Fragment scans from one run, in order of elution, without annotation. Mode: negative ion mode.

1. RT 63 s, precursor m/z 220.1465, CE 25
+++ (over 50%): [220.1466]
+ (up to 15%): [84.9908; 197.8559]

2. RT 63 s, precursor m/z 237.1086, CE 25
+++ (over 50%): [237.1087]
+ (up to 15%): [80.9015; 80.9079; 97.9293; 99.9239; 157.8134; 160.9820; 193.1199; 219.0994]

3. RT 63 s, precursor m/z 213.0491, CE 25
+++ (over 50%): [118.9230; 145.0608]
+ (up to 15%): [127.0498; 169.0869; 169.1226]

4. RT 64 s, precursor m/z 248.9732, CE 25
+++ (over 50%): [248.9731]
+ (up to 15%): [112.9845]

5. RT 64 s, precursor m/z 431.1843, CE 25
+++ (over 50%): [355.1689; 385.1764; 431.1855]
++ (15 to 50%): [158.9736; 201.8851; 222.2276]

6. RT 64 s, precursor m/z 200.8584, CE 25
+++ (over 50%): [200.8586]
++ (15 to 50%): [99.9244]
+ (up to 15%): [115.9193; 139.1121]

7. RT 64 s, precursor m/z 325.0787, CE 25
+++ (over 50%): [325.0783]
+ (up to 15%): [177.0398; 309.0472]

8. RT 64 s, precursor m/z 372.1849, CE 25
+++ (over 50%): [115.9195]
++ (15 to 50%): [100.9318; 116.9272]
+ (up to 15%): [149.0089; 223.0271; 224.0289; 236.0160; 283.8039; 326.0677; 355.9660; 372.1807]

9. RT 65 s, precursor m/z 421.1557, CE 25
+++ (over 50%): [80.9637]
+ (up to 15%): [82.2078; 97.6629; 307.0242]

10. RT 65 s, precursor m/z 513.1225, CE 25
+++ (over 50%): [115.9194]
++ (15 to 50%): [100.9321; 116.9272]
+ (up to 15%): [76.0003; 115.1239; 196.9545; 213.7706; 495.1093; 513.1226]

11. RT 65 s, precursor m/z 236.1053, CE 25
+++ (over 50%): [236.1054]
++ (15 to 50%): [168.0264]
+ (up to 15%): [87.9234; 103.9188; 106.9420; 123.9445; 135.0489; 146.9377; 167.9099; 169.9505; 192.1158]

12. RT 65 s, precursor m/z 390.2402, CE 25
+++ (over 50%): [390.2400]
+ (up to 15%): [117.0422; 215.8825; 302.3654]

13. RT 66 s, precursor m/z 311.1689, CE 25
+++ (over 50%): [311.1689]
+ (up to 15%): [115.9191; 116.9279; 156.0069; 158.9746; 174.9552; 213.1500; 254.1512; 257.0541; 293.2128]

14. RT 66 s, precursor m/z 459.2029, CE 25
+++ (over 50%): [193.8570; 206.8976; 226.0563; 315.2113]

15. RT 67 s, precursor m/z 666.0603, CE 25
+++ (over 50%): [666.0599]
+ (up to 15%): [284.3523; 620.0629; 636.0615]

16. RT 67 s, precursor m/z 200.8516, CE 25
+++ (over 50%): [99.9244]
+ (up to 15%): [115.9197; 139.1124]

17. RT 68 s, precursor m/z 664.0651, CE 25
+++ (over 50%): [664.0657]
+ (up to 15%): [132.0692; 185.9392; 225.1346; 366.0493]

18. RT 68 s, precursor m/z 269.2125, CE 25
+++ (over 50%): [269.2117]
+ (up to 15%): [113.0217; 174.1751; 200.8581; 202.1165]

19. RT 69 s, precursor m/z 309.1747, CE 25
+++ (over 50%): [309.1743]
+ (up to 15%): [200.1309]

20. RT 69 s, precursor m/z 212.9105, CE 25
+++ (over 50%): [118.9229; 212.9102]
++ (15 to 50%): [145.0610]
+ (up to 15%): [142.1786; 159.0722; 169.0854; 169.1236; 171.9916]

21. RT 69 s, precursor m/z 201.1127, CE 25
+++ (over 50%): [99.9244]
+ (up to 15%): [100.9247; 139.1124; 201.1123]

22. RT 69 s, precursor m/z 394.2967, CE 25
+++ (over 50%): [82.7590; 85.7108; 87.1695; 97.4772; 106.5458; 160.4418]

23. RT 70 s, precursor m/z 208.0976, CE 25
+++ (over 50%): [208.0974]
+ (up to 15%): [75.9001; 103.9184; 125.8718; 127.8690; 159.8592; 163.8460; 164.1066]

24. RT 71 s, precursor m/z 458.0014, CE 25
+++ (over 50%): [369.0128; 413.0033]
++ (15 to 50%): [111.9071; 113.0949; 355.7647]

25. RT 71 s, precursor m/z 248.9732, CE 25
+++ (over 50%): [248.9731]
+ (up to 15%): [248.9195; 248.9314; 249.0160; 249.0267]

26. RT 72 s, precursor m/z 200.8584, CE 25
+++ (over 50%): [200.8586]
++ (15 to 50%): [99.9244]
+ (up to 15%): [115.9198]

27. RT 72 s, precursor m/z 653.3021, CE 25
+++ (over 50%): [653.3013]
+ (up to 15%): [78.9571; 87.0293; 285.1263; 400.6951; 447.1355; 473.2702; 488.4395]

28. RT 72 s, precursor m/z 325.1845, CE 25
+++ (over 50%): [325.1842]
+ (up to 15%): [97.4765; 97.4822; 113.7226; 126.2194; 140.3439; 217.6470; 246.6055; 255.5745]

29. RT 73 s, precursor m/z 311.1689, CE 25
+++ (over 50%): [311.1693]
+ (up to 15%): [101.9784; 158.9753; 174.9557; 190.2163; 299.8949; 307.2805]

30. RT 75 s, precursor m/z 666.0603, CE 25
+++ (over 50%): [666.0600]
+ (up to 15%): [110.9836; 244.0272; 353.4194; 537.2862]

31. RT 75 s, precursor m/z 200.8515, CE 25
+++ (over 50%): [99.9244]

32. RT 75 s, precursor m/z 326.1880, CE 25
+++ (over 50%): [326.1876]
++ (15 to 50%): [115.9193]
+ (up to 15%): [100.9320; 158.9753; 176.1992; 199.8499; 200.8577; 222.8405]

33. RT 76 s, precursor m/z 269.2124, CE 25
+++ (over 50%): [269.2122]
+ (up to 15%): [102.1382; 200.8584; 225.2240; 242.1108]

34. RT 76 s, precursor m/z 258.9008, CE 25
+++ (over 50%): [200.8583]
++ (15 to 50%): [99.9244]

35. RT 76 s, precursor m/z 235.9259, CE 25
+++ (over 50%): [103.9189; 168.0282]
++ (15 to 50%): [87.9235; 95.1362; 97.4802; 145.9294; 150.9401; 168.0406; 190.9286; 204.8572]

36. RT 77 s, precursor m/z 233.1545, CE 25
+++ (over 50%): [233.1543]
+ (up to 15%): [82.9062; 97.0640; 159.0655]

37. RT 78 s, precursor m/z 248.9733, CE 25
+++ (over 50%): [248.9731]
+ (up to 15%): [248.9194; 249.0157; 249.0265]

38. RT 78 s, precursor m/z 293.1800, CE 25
+++ (over 50%): [293.1793]
++ (15 to 50%): [236.1056]
+ (up to 15%): [96.9582; 107.0013; 117.9322; 193.1587; 220.1467; 221.1534; 240.7601]

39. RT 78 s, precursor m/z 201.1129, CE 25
+++ (over 50%): [99.9244]
+ (up to 15%): [100.9245; 139.1123; 201.1126]

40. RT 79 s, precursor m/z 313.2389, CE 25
+++ (over 50%): [115.9195; 144.9225]
++ (15 to 50%): [75.0067; 100.9318; 200.8578; 313.2380]
+ (up to 15%): [257.8769; 269.2116]

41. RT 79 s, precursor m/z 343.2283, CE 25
+++ (over 50%): [100.9319; 115.9196; 224.8396]
++ (15 to 50%): [108.0166; 116.9196; 122.0417; 144.9222; 158.9744; 159.9756; 206.8978; 223.8416; 297.2461; 315.2557]
+ (up to 15%): [177.1028; 234.0429; 238.8149]

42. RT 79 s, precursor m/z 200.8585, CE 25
+++ (over 50%): [200.8587]
++ (15 to 50%): [99.9244]
+ (up to 15%): [139.1121]

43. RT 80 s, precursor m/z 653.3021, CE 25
+++ (over 50%): [653.3016]
+ (up to 15%): [78.9568; 270.7036; 276.0721; 285.1258; 390.6947; 447.1358]

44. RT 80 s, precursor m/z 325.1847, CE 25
+++ (over 50%): [325.1840]
+ (up to 15%): [115.9190; 199.8498; 231.7538]

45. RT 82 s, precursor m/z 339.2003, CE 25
+++ (over 50%): [339.1999]
++ (15 to 50%): [220.8462]
+ (up to 15%): [88.0292; 98.9374; 113.9249; 115.9192; 131.9594; 156.9800; 158.9748; 211.0205; 245.7406]

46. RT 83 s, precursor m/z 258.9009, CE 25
+++ (over 50%): [200.8584]
++ (15 to 50%): [99.9244]

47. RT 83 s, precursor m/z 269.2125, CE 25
+++ (over 50%): [269.2124]
+ (up to 15%): [108.0332; 236.1765]

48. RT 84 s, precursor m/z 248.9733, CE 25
+++ (over 50%): [248.9731]
+ (up to 15%): [248.9194; 249.0158; 249.0266]

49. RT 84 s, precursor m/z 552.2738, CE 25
+++ (over 50%): [327.2332]
++ (15 to 50%): [140.0108; 218.8725; 228.7950; 242.0441; 283.2427]
+ (up to 15%): [231.7604; 444.0267]

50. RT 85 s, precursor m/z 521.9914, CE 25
+++ (over 50%): [254.9368]
++ (15 to 50%): [152.9953; 328.9560; 474.0123; 476.9930; 521.9929]
+ (up to 15%): [76.9105; 81.0918; 110.0907; 347.0915; 392.9293; 435.2534]

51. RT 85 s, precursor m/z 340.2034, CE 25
+++ (over 50%): [115.9196; 158.9747; 222.8403; 340.2032]
++ (15 to 50%): [100.9320]
+ (up to 15%): [221.8456; 222.8603; 260.2370]

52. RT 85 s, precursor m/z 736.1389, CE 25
+++ (over 50%): [736.1369]
+ (up to 15%): [135.0355; 243.2352; 526.8624; 546.6149; 669.4133]

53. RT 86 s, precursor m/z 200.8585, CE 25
+++ (over 50%): [200.8587]
++ (15 to 50%): [99.9244]
+ (up to 15%): [139.1119]

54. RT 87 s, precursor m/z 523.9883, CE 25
+++ (over 50%): [256.9339; 327.2327]
++ (15 to 50%): [148.9536; 254.9358; 283.2418; 478.9885; 523.9886]

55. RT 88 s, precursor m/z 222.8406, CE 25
+++ (over 50%): [222.8404]
++ (15 to 50%): [99.9244; 199.8504]
+ (up to 15%): [158.9929; 162.8927]

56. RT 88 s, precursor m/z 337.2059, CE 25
+++ (over 50%): [337.2054]
+ (up to 15%): [148.8710; 196.9003; 205.2398; 306.9739; 319.9244]

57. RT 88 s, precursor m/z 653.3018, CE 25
+++ (over 50%): [653.2997]
++ (15 to 50%): [97.4753; 151.6486; 246.3566; 388.1570; 388.4710]

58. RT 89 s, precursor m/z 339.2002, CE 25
+++ (over 50%): [339.2000]
+ (up to 15%): [113.9246; 115.9191; 156.9800; 158.9748; 195.9181; 220.8449; 319.2693]

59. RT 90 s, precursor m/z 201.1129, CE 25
+++ (over 50%): [99.9244]
+ (up to 15%): [100.9246; 115.9195; 139.1119; 183.1024; 201.1126]

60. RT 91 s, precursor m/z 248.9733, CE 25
+++ (over 50%): [248.9731]
+ (up to 15%): [248.9192; 249.0159; 249.0267]

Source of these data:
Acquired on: Thermo Q Exactive Orbitrap
Study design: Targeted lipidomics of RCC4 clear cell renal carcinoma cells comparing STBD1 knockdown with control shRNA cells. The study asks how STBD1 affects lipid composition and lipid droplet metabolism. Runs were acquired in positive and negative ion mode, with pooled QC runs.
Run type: pooled QC
Method: negative ion mode
Sample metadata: sample source: Renal cancer cells (RCC4) Factor Value[Ion; chromatography: Reversed phase; ACQUITY UPLC CSH C18 (150 x 2.1mm,1.7um)
Title: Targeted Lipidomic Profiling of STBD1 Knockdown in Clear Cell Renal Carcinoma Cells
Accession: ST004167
